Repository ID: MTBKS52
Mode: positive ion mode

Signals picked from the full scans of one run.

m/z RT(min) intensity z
277.011 1.78 1.2e1 -
158.962 1.78 4.2e1 -
166.061 1.80 5.0e1 -
129.017 1.80 1.4e1 -
696.071 1.81 4.9e1 -
121.064 1.81 2.9e1 -
385.083 1.82 5.5e1 -
409.080 1.82 2.7e1 -
337.088 1.82 1.7e1 -
349.048 1.82 1.4e1 -
106.049 1.82 1.2e1 -
387.076 1.82 1.2e1 -
152.063 1.82 1.2e1 -
538.120 1.83 6.4e1 -
568.143 1.83 2.0e1 -
190.072 1.83 1.1e1 -
313.576 1.84 1.9e1 -
387.986 1.84 1.3e1 -
348.066 1.86 2.0e1 -
241.154 1.87 6.8e1 -
289.974 1.89 5.3e1 -
189.957 1.89 2.7e1 -
409.083 1.89 2.5e1 -
102.090 1.89 1.1e1 -
666.065 1.89 6.5e1 -
407.994 1.89 5.6e1 -
119.048 1.89 5.6e1 -
213.980 1.89 3.4e1 -
361.007 1.89 1.9e1 -
152.056 1.90 6.3e1 -
241.157 1.90 6.0e1 -
229.151 1.92 4.9e1 -
170.044 1.92 4.8e1 -
322.085 1.92 3.7e1 -
189.121 1.93 2.5e1 -
169.011 1.93 1.7e1 -
449.219 1.95 1.5e1 -
252.072 1.96 1.6e1 -
643.161 1.96 1.5e1 -
349.075 1.97 4.5e1 -
121.067 1.98 2.4e1 -
137.067 1.99 3.5e1 -
247.133 2.00 2.6e1 -
158.004 2.00 1.2e1 -
241.154 2.01 5.2e1 -
130.967 2.01 2.7e1 -
322.081 2.01 2.0e1 -
330.160 2.02 1.9e1 -
258.147 2.03 2.5e1 -
116.071 2.04 3.1e1 -
193.128 2.04 2.5e1 -
137.045 2.07 2.0e1 -
348.071 2.09 1.9e1 -
261.142 2.11 5.1e1 -
141.959 2.11 5.1e1 -
143.959 2.11 1.1e1 -
145.925 2.14 1.3e1 -
422.110 2.16 2.6e1 -
333.179 2.16 1.5e1 -
307.079 2.16 1.9e1 -
478.104 2.17 3.5e1 -
123.045 2.17 1.1e1 -
130.965 2.18 3.5e1 -
481.105 2.20 3.3e1 -
574.124 2.20 1.5e1 -
186.959 2.21 1.9e1 -
111.025 2.21 1.8e1 -
175.107 2.21 1.4e1 -
114.974 2.21 1.4e1 -
152.058 2.23 1.1e1 -
141.960 2.24 5.1e1 -
132.103 2.25 1.2e1 -
113.967 2.27 4.5e1 -
160.077 2.28 2.9e1 -
239.105 2.29 4.3e1 -
128.952 2.30 4.3e1 -
182.073 2.30 1.5e1 -
140.047 2.30 1.3e1 -
539.129 2.31 2.4e1 -
158.002 2.33 2.2e1 -
114.973 2.34 1.2e1 -
283.132 2.35 4.6e1 -
345.208 2.35 1.2e1 -
102.089 2.36 1.1e1 -
314.179 2.37 2.6e1 -
271.074 2.38 2.2e1 -
179.049 2.38 1.8e1 -
459.207 2.40 3.3e1 -
116.070 2.41 1.1e1 -
138.056 2.46 2.6e1 -
307.077 2.47 1.1e1 -
145.934 2.48 1.2e1 -
103.056 2.55 4.1e1 -
398.147 2.58 2.8e1 -
137.061 2.59 4.7e1 -
158.007 2.60 1.8e1 -
311.123 2.60 5.1e1 -
434.165 2.60 2.6e1 -
368.098 2.61 5.8e1 -
317.181 2.63 3.3e1 -
215.139 2.63 1.7e1 -
102.089 2.65 1.2e1 -
155.034 2.66 3.8e1 -
227.102 2.66 3.0e1 -
195.124 2.66 2.7e1 -
137.024 2.66 2.3e1 -
249.127 2.67 4.1e1 -
261.045 2.67 3.1e1 -
165.052 2.67 2.5e1 -
217.102 2.67 1.8e1 -
102.011 2.67 1.6e1 -
123.041 2.68 1.8e1 -
130.968 2.69 4.7e1 -
114.974 2.71 1.3e1 -
319.041 2.71 1.6e1 -
304.198 2.71 1.5e1 -
376.173 2.71 1.5e1 -
404.146 2.73 3.5e1 -
132.102 2.73 1.9e1 -
141.959 2.74 4.6e1 -
173.129 2.74 3.6e1 -
286.181 2.74 1.5e1 -
158.080 2.76 2.0e1 -
219.051 2.77 6.4e1 -
330.994 2.78 1.9e1 -
260.163 2.79 6.5e1 -
159.029 2.79 2.6e1 -
111.980 2.79 1.1e1 -
517.216 2.79 1.1e1 -
158.003 2.80 2.9e1 -
130.010 2.81 1.9e1 -
186.956 2.82 2.2e1 -
141.961 2.83 4.7e1 -
112.016 2.83 1.1e1 -
259.040 2.85 4.3e1 -
115.964 2.85 1.1e1 -
111.981 2.86 1.1e1 -
130.015 2.87 1.4e1 -
189.123 2.88 4.2e1 -
342.210 2.93 4.7e1 -
335.111 2.93 4.6e1 -
135.102 2.93 2.6e1 -
330.203 2.93 1.6e1 -
319.141 2.94 6.1e1 -
318.156 2.94 1.2e1 -
110.020 2.95 1.1e1 -
261.992 2.99 1.2e1 -
145.933 3.01 1.8e1 -
141.962 3.02 3.4e1 -
130.968 3.03 4.9e1 -
146.060 3.03 2.0e1 -
375.183 3.03 1.3e1 -
239.151 3.04 1.2e1 -
302.209 3.05 3.4e1 -
116.068 3.10 1.4e1 -
227.174 3.10 1.1e1 -
169.974 3.10 1.1e1 -
348.171 3.15 1.3e1 -
186.958 3.15 2.2e1 -
459.223 3.15 2.1e1 -
294.148 3.15 2.1e1 -
115.967 3.16 1.5e1 -
141.956 3.17 3.3e1 -
116.073 3.18 1.2e1 -
146.061 3.20 6.9e1 -
130.066 3.20 2.9e1 -
192.067 3.21 2.2e1 -
111.022 3.21 2.2e1 -
1059.516 3.21 1.2e1 -
406.133 3.23 4.7e1 -
267.133 3.25 5.6e1 -
166.088 3.26 1.8e1 -
102.086 3.26 1.2e1 -
530.266 3.26 1.9e1 -
392.188 3.26 1.1e1 -
113.965 3.27 6.3e1 -
727.212 3.28 4.3e1 -
112.016 3.28 1.4e1 -
102.021 3.31 1.5e1 -
513.068 3.32 1.6e1 -
277.120 3.33 4.8e1 -
464.172 3.33 1.2e1 -
130.967 3.34 4.8e1 -
169.049 3.34 1.7e1 -
132.104 3.34 1.2e1 -
757.207 3.35 4.6e1 -
459.178 3.37 2.8e1 -
111.017 3.38 2.9e1 -
115.966 3.38 1.1e1 -
190.050 3.40 2.9e1 -
158.005 3.41 3.6e1 -
113.965 3.43 5.5e1 -
341.133 3.43 3.1e1 -
112.958 3.44 1.2e1 -
186.958 3.45 2.7e1 -
787.223 3.48 6.0e1 -
111.019 3.48 2.6e1 -
102.088 3.48 1.7e1 -
179.069 3.48 1.2e1 -
583.165 3.51 3.4e1 -
344.178 3.51 1.8e1 -
371.146 3.52 1.7e1 -
489.256 3.53 1.5e1 -
417.238 3.54 2.0e1 -
702.197 3.55 7.0e1 -
334.036 3.55 5.7e1 -
559.125 3.55 1.8e1 -
363.099 3.56 6.1e1 -
457.110 3.56 5.5e1 -
381.071 3.57 1.2e1 -
147.047 3.59 1.8e1 -
158.003 3.59 2.6e1 -
693.071 3.61 7.2e1 -
609.090 3.61 2.0e1 -
603.128 3.62 3.4e1 -
634.047 3.62 2.8e1 -
579.125 3.63 5.3e1 -
130.160 3.63 3.2e1 -
438.183 3.64 7.2e1 -
382.242 3.65 2.6e1 -
391.099 3.65 2.0e1 -
727.197 3.67 6.7e1 1
728.220 3.67 2.8e1 -
368.100 3.67 2.5e1 -
845.191 3.67 2.1e1 -
113.964 3.69 5.6e1 -
141.959 3.69 4.1e1 -
409.196 3.69 1.1e1 -
102.015 3.70 1.5e1 -
450.094 3.70 1.2e1 -
263.144 3.70 3.6e1 -
743.195 3.72 4.6e1 -
655.174 3.72 3.5e1 -
158.003 3.74 3.1e1 -
186.958 3.74 2.2e1 -
128.952 3.75 4.5e1 -
114.973 3.75 1.4e1 -
407.171 3.75 1.3e1 -
667.836 3.76 5.4e1 2
110.017 3.76 1.1e1 -
130.966 3.77 4.2e1 -
408.173 3.78 5.3e1 -
608.097 3.80 7.0e1 -
619.102 3.80 3.3e1 -
607.599 3.81 5.7e1 -
680.062 3.81 5.6e1 -
1163.313 3.81 5.4e1 -
634.058 3.81 5.1e1 -
603.127 3.81 5.2e1 -
635.065 3.81 4.8e1 -
1183.267 3.81 3.3e1 1
924.120 3.81 1.5e1 -
159.106 3.81 1.3e1 -
318.206 3.82 2.0e1 -
634.562 3.82 1.8e1 -
406.159 3.83 6.6e1 -
177.052 3.83 2.1e1 -
128.949 3.84 3.0e1 -
158.005 3.85 2.3e1 -
620.096 3.86 1.5e1 -
302.210 3.87 2.2e1 -
422.155 3.88 6.9e1 -
445.127 3.91 1.5e1 -
524.149 3.92 3.2e1 -
625.135 3.94 1.2e1 -
666.065 3.95 2.1e1 -
141.960 3.96 4.7e1 -
111.024 3.96 2.4e1 -
640.271 3.97 6.3e1 -
757.209 3.97 4.3e1 -
130.970 3.97 3.8e1 -
186.958 3.98 3.2e1 -
177.049 4.00 1.6e1 -
635.293 4.01 1.9e1 -
435.973 4.02 3.8e1 -
779.180 4.02 1.4e1 -
309.066 4.03 1.2e1 -
442.132 4.03 3.0e1 -
660.799 4.04 4.4e1 2
127.077 4.04 4.2e1 -
155.069 4.04 2.7e1 -
111.987 4.04 1.7e1 -
579.304 4.04 1.4e1 -
403.260 4.05 1.2e1 -
489.242 4.05 1.1e1 -
587.130 4.07 6.4e1 -
664.069 4.07 5.5e1 -
1151.275 4.07 4.3e1 -
592.108 4.08 6.8e1 -
619.074 4.08 4.9e1 1
1186.214 4.08 1.8e1 -
597.148 4.08 1.6e1 -
957.137 4.08 5.7e1 -
603.101 4.08 3.8e1 -
1521.244 4.08 2.6e1 -
1167.261 4.08 2.0e1 -
342.088 4.09 2.0e1 -
361.052 4.09 1.1e1 -
434.018 4.10 6.9e1 -
613.156 4.12 1.1e1 -
322.174 4.13 6.0e1 -
158.003 4.13 2.1e1 -
177.054 4.14 1.2e1 -
589.606 4.15 2.2e1 -
691.644 4.15 2.1e1 -
565.371 4.16 2.1e1 -
691.320 4.16 1.6e1 -
604.113 4.16 1.5e1 -
619.072 4.17 5.4e1 -
141.053 4.17 2.5e1 -
592.105 4.18 5.7e1 -
569.837 4.18 1.8e1 -
664.057 4.19 3.9e1 -
310.038 4.19 3.0e1 -
111.019 4.19 2.7e1 -
330.548 4.19 3.0e1 -
115.971 4.21 1.4e1 -
634.222 4.23 6.7e1 -
177.055 4.24 5.0e1 -
186.960 4.24 2.3e1 -
112.015 4.24 1.3e1 -
128.952 4.25 3.7e1 -
757.209 4.25 3.2e1 -
348.063 4.25 1.2e1 -
235.551 4.26 7.1e1 -
237.189 4.26 6.2e1 -
332.118 4.26 2.7e1 -
111.982 4.27 1.7e1 -
449.108 4.28 2.8e1 -
617.146 4.30 6.2e1 -
598.357 4.30 2.5e1 -
112.019 4.30 1.1e1 -
619.126 4.31 2.5e1 -
130.010 4.32 1.9e1 -
577.153 4.33 3.1e1 -
141.957 4.34 3.8e1 -
158.008 4.35 2.7e1 -
145.932 4.35 1.6e1 -
114.971 4.35 1.4e1 -
611.160 4.36 3.3e1 -
608.956 4.36 2.9e1 3
609.628 4.36 1.5e1 -
186.957 4.37 3.4e1 -
111.981 4.37 1.6e1 -
581.152 4.37 1.4e1 -
580.152 4.37 1.1e1 -
171.993 4.38 1.2e1 -
105.031 4.40 4.6e1 -
147.048 4.40 3.0e1 -
811.104 4.41 6.1e1 -
337.059 4.41 5.7e1 -
566.154 4.41 5.2e1 -
169.976 4.41 1.5e1 -
772.203 4.41 3.2e1 -
623.124 4.42 6.6e1 -
373.245 4.42 3.7e1 -
791.210 4.43 4.7e1 -
785.180 4.43 3.9e1 -
678.091 4.44 6.6e1 -
219.104 4.44 5.1e1 -
302.206 4.45 1.4e1 -
804.408 4.47 3.8e1 -
112.013 4.47 1.7e1 -
209.082 4.48 2.0e1 -
102.014 4.48 1.4e1 -
130.967 4.51 5.5e1 -
211.099 4.51 1.2e1 -
771.211 4.52 6.4e1 -
360.215 4.52 2.2e1 -
100.510 4.52 1.2e1 -
130.970 4.52 5.0e1 -
182.967 4.53 1.2e1 -
565.155 4.54 5.1e1 1
778.076 4.54 2.6e1 -
177.055 4.55 1.8e1 -
112.960 4.56 1.8e1 -
609.178 4.58 4.3e1 -
788.192 4.59 4.4e1 -
302.210 4.60 4.0e1 -
145.935 4.60 1.1e1 -
141.961 4.61 4.7e1 -
158.004 4.61 3.1e1 -
110.019 4.61 1.4e1 -
370.242 4.63 4.8e1 -
363.138 4.63 3.9e1 -
356.231 4.63 1.9e1 -
102.014 4.63 1.3e1 -
482.240 4.63 1.3e1 -
112.017 4.63 1.2e1 -
169.980 4.63 1.1e1 -
102.089 4.64 1.1e1 -
485.177 4.65 1.1e1 -
137.059 4.66 6.8e1 -
539.220 4.66 6.6e1 -
594.139 4.66 2.5e1 -
566.244 4.67 3.3e1 -
361.173 4.69 1.8e1 -
597.148 4.69 1.4e1 -
318.183 4.70 3.6e1 -
856.170 4.70 1.8e1 -
